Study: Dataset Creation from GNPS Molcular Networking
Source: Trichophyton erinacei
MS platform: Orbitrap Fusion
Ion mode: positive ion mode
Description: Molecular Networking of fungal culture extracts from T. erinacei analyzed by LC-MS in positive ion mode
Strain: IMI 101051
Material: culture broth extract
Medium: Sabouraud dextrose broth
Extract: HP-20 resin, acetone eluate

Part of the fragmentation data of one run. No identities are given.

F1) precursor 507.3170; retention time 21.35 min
211.1300,5
227.1601,8
239.0201,5
323.1210,5
435.2811,4
453.2861,14
470.4940,3
471.3250,49
488.3461,10
489.3071,100
490.1230,5

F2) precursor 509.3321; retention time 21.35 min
211.2531,6
327.1380,6
349.1810,5
454.3371,4
455.3241,16
472.3640,21
473.3140,37
490.3370,38
491.3100,100

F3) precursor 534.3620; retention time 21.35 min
165.9850,5
193.1290,7
195.0391,53
196.0860,6
278.1630,7
293.0950,17
294.1251,6
295.1300,6
343.2301,9
344.2390,7
345.1880,6
346.1650,5
427.2761,6
428.3741,29
498.3000,5
515.3190,90
516.3280,100
517.2500,22

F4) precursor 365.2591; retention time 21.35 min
127.1690,5
133.0361,44
151.0550,4
171.1750,14
177.1491,18
215.1651,30
221.1490,10
239.1221,100
239.9581,10
259.2381,26
277.2340,4
319.1681,4
321.2431,12
337.1620,6
338.0710,4
347.2350,15
348.2021,5

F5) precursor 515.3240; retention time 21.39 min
191.1830,11
193.1621,23
195.0781,79
196.0980,6
276.1920,11
293.1290,15
294.0760,31
329.3481,7
331.2750,16
343.2140,6
372.8311,9
394.0800,8
428.5271,16
461.0540,8
470.9561,6
471.7751,8
497.3401,100
498.3621,50

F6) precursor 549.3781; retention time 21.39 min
307.1730,3
377.1761,3
531.3151,100
532.2050,12

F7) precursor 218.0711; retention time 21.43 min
136.0671,6
138.0671,7
144.0390,14
145.0051,5
147.0921,11
161.0611,12
162.0850,15
164.0161,8
165.9951,7
172.0661,100
173.0231,19
175.1031,14
176.0200,7
177.1021,7
189.1051,9
190.0461,74
191.0250,10
200.0671,14

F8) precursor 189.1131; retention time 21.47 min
117.0971,12
133.1000,32
143.0871,28
145.0611,5
161.0621,100
161.8931,8

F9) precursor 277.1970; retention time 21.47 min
132.9910,10
143.0431,19
171.0621,47
172.0161,7
221.0961,15
231.1341,6
235.0970,3
248.0901,19
249.0740,100
250.1521,17
259.2241,13

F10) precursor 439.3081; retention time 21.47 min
157.0871,7
176.9750,8
199.0970,7
211.1371,12
227.1051,8
269.2370,10
279.2251,8
299.2701,12
327.2030,8
341.3311,7
351.2200,7
353.2171,37
354.1281,10
367.0500,7
403.4521,15
420.3641,9
421.3410,100
422.2461,21

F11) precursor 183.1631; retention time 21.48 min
127.1441,12
138.1621,91
139.0511,9
155.1561,100
156.1551,7
168.1170,3

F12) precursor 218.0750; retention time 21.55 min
133.0460,5
134.0330,6
144.0781,14
147.0670,8
148.0761,5
162.1100,13
162.9930,5
164.0761,9
166.0651,9
172.0291,100
173.0791,15
177.1591,13
189.1621,10
190.0861,50
191.0210,11
200.0631,18
201.0390,4
204.1721,4

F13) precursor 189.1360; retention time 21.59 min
117.0971,15
133.1041,29
143.1261,27
145.1360,5
161.0851,100
162.0631,8
171.0051,3

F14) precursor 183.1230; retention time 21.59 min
69.9751,6
127.1121,12
138.1481,80
139.0811,6
155.1451,100
156.1891,7

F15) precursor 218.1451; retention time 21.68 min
136.0041,7
138.0361,8
144.0441,16
147.1281,6
161.0971,6
162.0841,12
164.0780,8
166.0530,7
172.0131,100
173.0561,15
175.0780,5
177.0530,9
189.0700,9
190.1151,53
191.1871,18
200.1541,22
201.2400,6
204.1600,5

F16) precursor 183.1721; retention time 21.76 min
70.0541,6
127.0861,10
138.1611,81
155.1051,100
156.1001,11

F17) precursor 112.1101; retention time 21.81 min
57.9691,7
71.0171,20
83.1111,10
85.0191,100

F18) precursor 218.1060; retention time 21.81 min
136.0411,10
137.9771,10
144.0450,13
146.9970,8
159.0520,6
162.0791,16
163.0721,5
164.0371,8
166.0061,7
172.0721,100
173.0150,12
175.1031,7
175.9891,5
177.0220,8
189.0891,6
190.0611,56
191.0061,16
200.1021,19

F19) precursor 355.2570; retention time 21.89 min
109.1031,9
128.0820,3
137.1001,11
155.0991,100
156.1811,9
173.1641,4

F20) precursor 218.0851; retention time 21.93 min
135.1100,5
136.0020,10
137.9981,8
144.1110,12
147.0971,6
161.0901,12
162.0641,20
164.0631,8
166.0070,5
172.0391,100
173.0541,18
175.1291,8
177.0350,8
189.1261,13
190.1251,60
191.1111,11
200.1371,14
204.1000,5

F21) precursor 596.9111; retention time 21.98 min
177.1730,3
221.1651,11
259.2910,4
271.1850,3
277.1640,8
289.7050,10
311.6750,5
321.1581,5
323.6960,14
345.6590,10
518.9410,6
532.2030,5
540.7980,100
552.8871,7
580.3770,3
587.8320,4

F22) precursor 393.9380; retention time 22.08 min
121.1030,15
146.9810,13
165.0721,32
177.0861,34
209.1491,36
221.1501,50
235.0400,13
259.2310,18
265.1671,79
280.8091,25
289.8210,100
311.8170,26
317.7040,13
332.6570,20
342.9071,18
364.6691,25
370.7361,66
385.3120,85

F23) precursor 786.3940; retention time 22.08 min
235.1171,13
253.1681,5
323.0991,19
385.2281,13
397.1681,5
403.1151,8
411.1350,12
428.9751,7
473.1350,10
499.4331,4
505.1550,10
586.9860,5
593.1500,11
605.3920,5
631.1100,5
667.3901,9
769.3990,100
770.3410,24

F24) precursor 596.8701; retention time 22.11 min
199.1661,4
221.0630,3
235.0551,4
273.7180,7
277.1421,7
303.2830,5
321.2341,6
323.6591,11
444.3260,4
471.4641,4
496.9241,3
519.0591,3
532.3171,8
540.0281,4
540.8340,100
552.8691,4
574.8700,7
585.2900,3

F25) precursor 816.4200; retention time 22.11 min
353.2500,7
429.2261,7
441.1851,5
485.1381,5
547.2321,3
623.1800,3
755.3940,11
756.4800,3
798.5701,3
799.3851,100
800.4380,31

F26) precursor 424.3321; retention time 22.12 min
133.1301,32
134.0090,15
177.1881,20
186.1400,14
187.1390,20
201.1521,17
229.2360,22
230.2320,21
238.9670,13
274.2330,19
283.1131,80
284.2480,100
341.0500,19
353.0811,14
359.3020,13
380.2061,15
406.4391,15
407.1030,28

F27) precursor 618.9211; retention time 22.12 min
216.9670,5
271.1171,6
277.1520,14
293.1270,7
296.9431,7
299.0831,14
301.6690,8
303.2101,16
315.0690,6
323.7521,14
444.2391,11
518.9221,8
540.6850,10
562.7720,100
564.0950,6
585.0991,14
596.8600,8
604.1070,5

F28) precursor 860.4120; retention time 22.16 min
300.1290,5
309.1270,16
385.2740,7
442.2430,9
443.2810,6
484.9430,8
579.4000,5
605.5540,6
842.1610,11
843.3511,100
844.3361,18

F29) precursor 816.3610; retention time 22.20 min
323.1081,9
340.9641,6
486.1060,7
530.3370,12
573.6330,12
693.2030,6
712.3940,5
797.7220,7
799.4011,100
800.5311,15

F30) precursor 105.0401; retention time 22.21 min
77.0541,71
77.8890,8
79.1440,100
95.1820,3

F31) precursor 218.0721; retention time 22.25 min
136.1071,9
138.0081,9
144.0441,18
147.1011,6
161.1121,5
162.0921,24
164.0550,11
166.0750,5
172.0331,100
173.0920,22
175.0640,7
176.2171,4
176.9740,11
188.9691,9
190.1321,90
190.9781,10
200.0290,14
201.0891,6

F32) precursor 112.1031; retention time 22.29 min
57.9321,7
71.0191,18
85.1171,100

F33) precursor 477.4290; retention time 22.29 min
373.3031,6
423.3511,15
441.3581,17
442.3771,5
445.7480,25
458.4481,5
459.3321,100
460.3321,19

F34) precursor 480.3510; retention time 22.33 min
144.1151,100
145.0940,5
162.0420,13
200.1141,29
201.1351,3
218.1430,4
283.1151,7
393.2961,64
394.3300,22
436.3560,90
437.3521,28

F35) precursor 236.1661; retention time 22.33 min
75.0600,13
87.1221,11
103.0160,22
104.9950,18
115.0520,4
131.0790,100
131.8311,8
144.0861,28
149.0530,10
158.9210,26
192.1740,12
218.2081,9

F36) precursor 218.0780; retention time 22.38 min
136.0051,10
138.0310,13
144.1021,15
161.1071,7
162.0041,14
163.0080,4
164.0341,11
166.0980,10
172.0331,100
173.1071,18
175.1091,5
176.0820,5
177.0041,7
189.0841,11
190.0810,48
191.0341,12
200.1481,18
201.1401,5

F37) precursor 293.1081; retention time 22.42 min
133.0350,5
144.8931,10
149.1290,4
157.0120,6
157.9881,100
158.9441,50
171.0281,39
223.1900,8
247.0630,6
251.0291,10
264.8730,6
274.2330,6
282.0831,10

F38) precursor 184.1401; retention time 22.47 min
60.0041,44
71.0071,18
124.9911,100
166.0701,11

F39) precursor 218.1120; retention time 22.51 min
134.1421,4
136.1291,8
138.0121,8
144.0830,15
147.0541,7
161.0580,4
162.0891,13
164.0841,9
165.9961,6
172.0791,100
173.0751,11
175.0151,4
177.0881,10
189.1311,7
190.0951,53
191.1001,11
200.0891,18
201.0831,6

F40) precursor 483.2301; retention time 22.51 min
147.0061,45
337.2671,55
338.2590,10
359.2341,100
360.1391,13

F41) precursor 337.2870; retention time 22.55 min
105.0540,21
107.0541,27
109.1411,33
119.0601,26
121.0981,36
123.1111,34
133.0620,37
135.0841,26
137.1061,13
147.1190,25
149.0521,40
151.0611,17
161.0940,28
165.0961,14
175.1220,38
189.0820,16
245.2641,42
263.1571,100

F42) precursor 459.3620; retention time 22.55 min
177.1170,4
183.1461,6
211.0830,5
255.1161,5
271.2801,5
343.2101,7
353.1671,6
355.2640,17
356.1940,5
361.2681,4
371.2930,4
373.2821,21
374.2770,4
405.2920,4
423.3061,55
424.2411,10
441.3651,100
442.4060,15

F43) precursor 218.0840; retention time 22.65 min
136.1131,5
138.0861,11
144.0910,11
147.0401,7
156.0211,5
161.1940,8
162.0750,14
162.9881,5
164.0741,11
165.9710,4
172.0911,100
172.9750,18
175.9980,5
177.0800,8
190.0181,44
191.0011,12
200.1061,20
201.1310,7

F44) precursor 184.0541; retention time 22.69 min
60.0241,53
71.0520,18
104.0971,4
125.0061,100
166.0950,8

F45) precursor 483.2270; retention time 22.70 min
146.9481,58
337.2850,100
338.2680,27
359.1991,71
360.2090,20
439.1960,39
440.1821,6

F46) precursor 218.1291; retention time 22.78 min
136.0631,13
138.0220,6
144.0881,15
147.0350,8
158.9011,5
161.0300,9
162.0691,15
163.0721,5
164.1211,6
172.0691,100
173.0311,16
175.1161,5
177.0771,9
189.2071,7
190.0861,61
191.1251,10
200.1201,17
201.0871,6

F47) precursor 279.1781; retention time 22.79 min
149.1101,7
250.2260,5
251.1321,41
252.0970,6
264.1400,100
265.0930,18

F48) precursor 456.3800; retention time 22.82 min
144.1091,100
145.1230,9
162.1361,13
200.1561,29
201.1211,4
218.2081,6
369.2780,58
370.3160,12
397.3331,3
412.3430,61
413.3851,25

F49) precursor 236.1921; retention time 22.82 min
74.9671,77
82.9200,9
83.9250,10
85.0390,24
87.0311,48
93.0441,10
95.0130,8
103.1190,21
104.9730,11
129.1701,13
131.1401,100
131.9490,10
144.1361,71
159.1601,34
162.0561,11
190.1760,15
218.1661,32
220.0990,15

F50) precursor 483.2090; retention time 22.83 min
146.9611,52
337.2810,100
338.2650,28
359.1871,72
360.1911,21
439.2320,40
440.1260,8

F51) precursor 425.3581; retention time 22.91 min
159.1401,25
177.2161,24
187.2181,31
189.1470,25
203.2041,32
215.1671,72
217.1651,38
229.1761,49
231.2141,57
243.2631,24
257.2171,38
259.2390,54
285.2540,43
339.3161,44
343.2701,37
369.2811,38
383.3011,25
407.3081,100

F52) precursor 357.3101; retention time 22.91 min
119.0650,10
127.1510,11
147.1130,9
149.1971,12
161.1511,14
203.1121,11
215.2101,20
217.2071,27
227.2271,9
229.1571,15
231.1801,9
247.0650,11
257.2610,10
261.1510,13
271.1920,19
276.1651,9
339.3281,100
340.3190,9

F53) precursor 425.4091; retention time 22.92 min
159.0831,29
177.1590,22
191.1561,29
201.2551,25
203.1881,34
215.2301,54
217.2101,43
229.1501,33
231.2050,40
257.2591,27
259.3091,39
269.2031,22
285.2490,42
339.2511,40
343.2620,30
383.3441,23
407.3501,100
408.4131,24

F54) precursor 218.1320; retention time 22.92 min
131.0341,3
134.0121,4
136.0311,10
138.0130,15
144.0951,17
158.9901,11
161.0991,7
162.0231,13
164.0760,7
166.1350,4
172.0841,100
173.0590,11
175.0781,5
177.0550,11
189.0780,9
190.0481,70
191.0321,12
200.0931,20

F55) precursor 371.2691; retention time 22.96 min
133.1031,100
177.1201,95
178.0581,3
195.0881,4
221.1361,23
239.1421,6
265.1081,24
283.1501,38
309.1541,8
327.2021,39
353.1871,16

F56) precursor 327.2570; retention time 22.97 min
133.1051,100
134.0241,4
177.0631,48
221.1131,23
239.1431,21
265.0901,4
283.2001,17
309.1801,10

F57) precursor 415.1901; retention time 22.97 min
133.0771,100
175.1161,7
177.1521,90
219.0791,3
221.1601,43
223.1271,4
239.1491,6
265.0540,23
283.1541,11
309.1081,34
327.1741,53
353.1341,10
371.2140,55
372.1021,4
397.2161,18

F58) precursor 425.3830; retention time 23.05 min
145.1310,28
159.0511,25
177.1061,38
189.2081,26
201.1031,25
215.2031,42
217.1781,39
229.1681,30
231.2621,67
245.2821,25
257.1591,22
259.2850,51
285.3430,37
341.2531,24
343.2371,34
369.2090,22
407.3520,100
408.3631,25

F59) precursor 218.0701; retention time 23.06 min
133.9911,4
136.0540,6
138.1471,8
144.1081,18
147.0871,5
159.0311,4
161.0200,7
162.0621,11
164.1470,8
166.0691,6
172.0781,100
173.0780,15
176.0121,6
177.1201,9
189.1321,6
190.1111,48
191.0250,6
200.0561,19

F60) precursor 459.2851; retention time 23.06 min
133.0760,77
133.9930,6
175.0760,9
177.1131,100
219.0070,10
221.0750,40
221.8321,6
265.1431,54
283.0991,10
309.1991,40
327.1141,22
353.2350,32
371.1400,62
372.1651,12
397.1570,11
415.2531,90
416.2331,22
441.1561,27
